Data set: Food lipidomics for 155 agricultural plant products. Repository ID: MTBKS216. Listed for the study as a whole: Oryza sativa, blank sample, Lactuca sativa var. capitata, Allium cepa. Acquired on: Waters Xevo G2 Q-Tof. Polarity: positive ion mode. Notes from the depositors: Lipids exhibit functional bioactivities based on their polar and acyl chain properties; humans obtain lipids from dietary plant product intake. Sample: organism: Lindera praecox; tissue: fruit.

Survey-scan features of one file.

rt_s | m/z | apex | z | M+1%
286 | 666.500 | 3.2e2 | - | -
288 | 190.957 | 7.6e2 | - | -
288 | 623.536 | 6.6e2 | - | -
290 | 774.631 | 7.4e2 | - | -
290 | 183.144 | 5.9e2 | - | -
290 | 826.619 | 4.2e2 | - | -
291 | 723.408 | 1.5e3 | - | -
291 | 449.469 | 1.3e3 | - | -
291 | 662.541 | 9.5e2 | - | -
291 | 750.612 | 6.7e2 | 1 | 47
291 | 705.581 | 6.2e2 | - | -
291 | 169.135 | 5.3e2 | - | -
293 | 697.492 | 1.1e3 | - | -
293 | 810.617 | 3.3e2 | - | -
295 | 429.370 | 1.2e3 | - | -
297 | 718.539 | 1.0e3 | - | -
297 | 717.529 | 9.7e2 | - | -
297 | 938.544 | 4.5e2 | - | -
297 | 577.489 | 3.7e2 | - | -
299 | 660.552 | 1.0e3 | - | -
299 | 188.959 | 9.3e2 | - | -
299 | 149.932 | 8.3e2 | - | -
299 | 744.537 | 6.2e2 | - | -
299 | 696.460 | 5.2e2 | - | -
299 | 763.603 | 3.8e2 | - | -
299 | 700.493 | 3.2e2 | - | -
299 | 549.488 | 1.1e3 | 1 | 50
299 | 820.623 | 1.0e3 | 1 | 73
299 | 746.555 | 5.8e2 | - | -
299 | 824.670 | 5.4e2 | - | -
299 | 695.445 | 4.2e2 | - | -
300 | 549.479 | 1.1e3 | 1 | 49
300 | 789.627 | 1.1e3 | - | -
300 | 597.488 | 5.4e2 | - | -
300 | 427.379 | 3.6e2 | - | -
300 | 513.426 | 9.2e2 | 1 | 40
300 | 998.729 | 7.8e2 | - | -
300 | 770.569 | 3.9e2 | - | -
300 | 1519.079 | 3.0e2 | - | -
301 | 695.470 | 8.6e2 | - | -
301 | 1000.738 | 5.8e2 | - | -
301 | 587.504 | 5.3e2 | - | -
301 | 167.034 | 5.2e2 | - | -
301 | 666.503 | 4.8e2 | - | -
301 | 183.149 | 4.0e2 | - | -
301 | 857.587 | 3.8e2 | - | -
301 | 661.550 | 3.5e2 | - | -
301 | 551.501 | 3.4e2 | - | -
301 | 762.628 | 1.1e3 | - | -
301 | 851.687 | 3.3e2 | - | -
302 | 772.582 | 1.1e3 | - | -
302 | 724.541 | 3.6e2 | - | -
302 | 171.150 | 3.6e2 | - | -
304 | 750.519 | 1.1e3 | - | -
304 | 713.499 | 8.8e2 | - | -
304 | 699.398 | 7.3e2 | - | -
304 | 796.555 | 5.6e2 | - | -
304 | 640.558 | 5.6e2 | - | -
306 | 671.455 | 8.3e2 | - | -
306 | 1369.971 | 3.2e2 | - | -
308 | 620.524 | 1.1e3 | - | -
308 | 846.604 | 6.3e2 | - | -
308 | 665.584 | 5.1e2 | - | -
308 | 679.587 | 4.6e2 | - | -
308 | 816.628 | 4.4e2 | - | -
308 | 681.599 | 3.8e2 | - | -
308 | 710.462 | 3.1e2 | - | -
310 | 718.540 | 1.1e3 | - | -
310 | 756.541 | 8.8e2 | - | -
310 | 674.476 | 7.2e2 | - | -
310 | 658.600 | 2.9e2 | - | -
312 | 794.649 | 1.1e3 | - | -
312 | 573.485 | 8.7e2 | - | -
312 | 814.668 | 8.5e2 | - | -
312 | 840.639 | 7.0e2 | 1 | 65
312 | 598.511 | 5.9e2 | - | -
312 | 944.600 | 5.5e2 | - | -
312 | 757.564 | 4.4e2 | - | -
312 | 701.494 | 3.8e2 | - | -
312 | 665.570 | 3.2e2 | - | -
314 | 944.622 | 9.1e2 | - | -
314 | 742.574 | 3.8e2 | - | -
314 | 800.591 | 3.8e2 | - | -
315 | 717.513 | 9.4e2 | - | -
315 | 671.469 | 8.6e2 | - | -
315 | 573.500 | 7.4e2 | - | -
315 | 689.514 | 7.0e2 | - | -
315 | 677.561 | 6.6e2 | - | -
315 | 1019.781 | 5.2e2 | - | -
316 | 867.672 | 1.4e3 | - | -
316 | 1017.768 | 1.2e3 | - | -
316 | 170.128 | 7.1e2 | - | -
316 | 600.513 | 7.1e2 | - | -
316 | 896.538 | 6.8e2 | - | -
316 | 1541.164 | 6.0e2 | - | -
316 | 597.479 | 5.7e2 | - | -
316 | 974.708 | 5.6e2 | - | -
317 | 1017.746 | 8.6e2 | - | -
317 | 689.484 | 7.7e2 | - | -
317 | 553.439 | 6.0e2 | - | -
317 | 1517.186 | 5.0e2 | - | -
317 | 1018.748 | 1.1e3 | - | -
317 | 693.518 | 4.3e2 | - | -
317 | 171.146 | 3.9e2 | - | -
317 | 787.582 | 3.5e2 | - | -
318 | 628.587 | 1.2e3 | - | -
318 | 787.610 | 7.5e2 | - | -
318 | 870.711 | 7.2e2 | - | -
318 | 785.623 | 3.1e2 | - | -
319 | 974.737 | 1.0e3 | - | -
319 | 659.595 | 6.5e2 | - | -
319 | 1022.741 | 5.5e2 | - | -
319 | 695.443 | 4.1e2 | - | -
319 | 962.731 | 2.9e2 | - | -
320 | 553.431 | 9.1e2 | - | -
320 | 429.366 | 8.8e2 | 1 | 30
320 | 785.597 | 7.8e2 | - | -
320 | 803.634 | 6.6e2 | - | -
320 | 673.500 | 5.8e2 | - | -
320 | 569.518 | 5.6e2 | - | -
320 | 601.551 | 5.0e2 | - | -
320 | 314.275 | 4.6e2 | - | -
321 | 853.676 | 1.2e3 | - | -
321 | 784.580 | 9.3e2 | - | -
321 | 696.473 | 5.0e2 | - | -
321 | 679.590 | 4.3e2 | - | -
321 | 129.103 | 3.1e2 | - | -
322 | 984.739 | 1.0e3 | - | -
322 | 829.640 | 4.0e2 | - | -
323 | 589.517 | 8.0e2 | - | -
323 | 916.554 | 7.1e2 | - | -
323 | 205.199 | 5.3e2 | - | -
323 | 650.569 | 5.2e2 | - | -
323 | 761.585 | 4.8e2 | - | -
324 | 654.600 | 1.5e3 | 1 | 31
324 | 712.483 | 1.3e3 | - | -
324 | 339.289 | 1.2e3 | - | -
324 | 391.275 | 1.1e3 | - | -
324 | 786.609 | 7.6e2 | - | -
324 | 536.431 | 6.6e2 | - | -
324 | 626.563 | 6.6e2 | - | -
324 | 830.655 | 3.9e2 | - | -
326 | 502.465 | 1.3e3 | - | -
326 | 595.539 | 9.7e2 | 1 | 45
326 | 844.607 | 7.6e2 | - | -
326 | 139.120 | 6.8e2 | - | -
326 | 627.581 | 5.2e2 | - | -
326 | 666.610 | 3.7e2 | - | -
327 | 664.624 | 6.9e2 | - | -
327 | 579.521 | 6.3e2 | - | -
327 | 693.543 | 3.3e2 | - | -
327 | 924.725 | 2.9e2 | - | -
328 | 205.196 | 1.4e3 | 1 | 21
328 | 552.434 | 1.3e3 | - | -
328 | 674.486 | 9.1e2 | - | -
328 | 761.597 | 6.7e2 | - | -
328 | 1005.761 | 6.4e2 | - | -
328 | 603.523 | 2.9e2 | - | -
329 | 870.643 | 6.7e2 | - | -
329 | 147.933 | 5.9e2 | - | -
329 | 814.622 | 5.3e2 | - | -
329 | 851.672 | 5.2e2 | - | -
329 | 842.645 | 5.0e2 | - | -
329 | 151.124 | 4.9e2 | - | -
329 | 859.625 | 4.3e2 | - | -
329 | 993.758 | 1.0e3 | - | -
329 | 713.489 | 6.9e2 | - | -
329 | 654.569 | 4.0e2 | - | -
329 | 694.587 | 3.7e2 | - | -
329 | 855.672 | 3.2e2 | - | -
329 | 809.656 | 1.4e3 | - | -
329 | 874.631 | 1.4e3 | - | -
329 | 535.427 | 1.3e3 | - | -
329 | 993.737 | 7.8e2 | - | -
329 | 169.136 | 6.4e2 | - | -
329 | 695.454 | 6.3e2 | - | -
329 | 1090.832 | 5.8e2 | - | -
329 | 1110.639 | 5.5e2 | - | -
329 | 867.714 | 4.0e2 | - | -
329 | 685.218 | 3.5e2 | - | -
329 | 1017.755 | 3.1e2 | - | -
329 | 742.545 | 3.0e2 | - | -
330 | 535.440 | 1.1e3 | - | -
330 | 1061.844 | 5.4e2 | - | -
330 | 749.621 | 5.2e2 | - | -
330 | 1034.811 | 5.2e2 | - | -
330 | 626.222 | 3.5e2 | - | -
330 | 675.495 | 3.0e2 | - | -
330 | 1061.816 | 1.3e3 | - | -
330 | 1024.742 | 1.0e3 | - | -
330 | 600.508 | 7.3e2 | - | -
330 | 1060.804 | 7.1e2 | - | -
330 | 994.759 | 6.8e2 | 1 | 56
330 | 781.555 | 5.7e2 | - | -
330 | 780.564 | 5.5e2 | - | -
330 | 1034.759 | 4.6e2 | - | -
330 | 880.701 | 4.6e2 | - | -
330 | 1045.746 | 3.7e2 | - | -
330 | 846.644 | 3.5e2 | - | -
330 | 829.690 | 3.4e2 | - | -
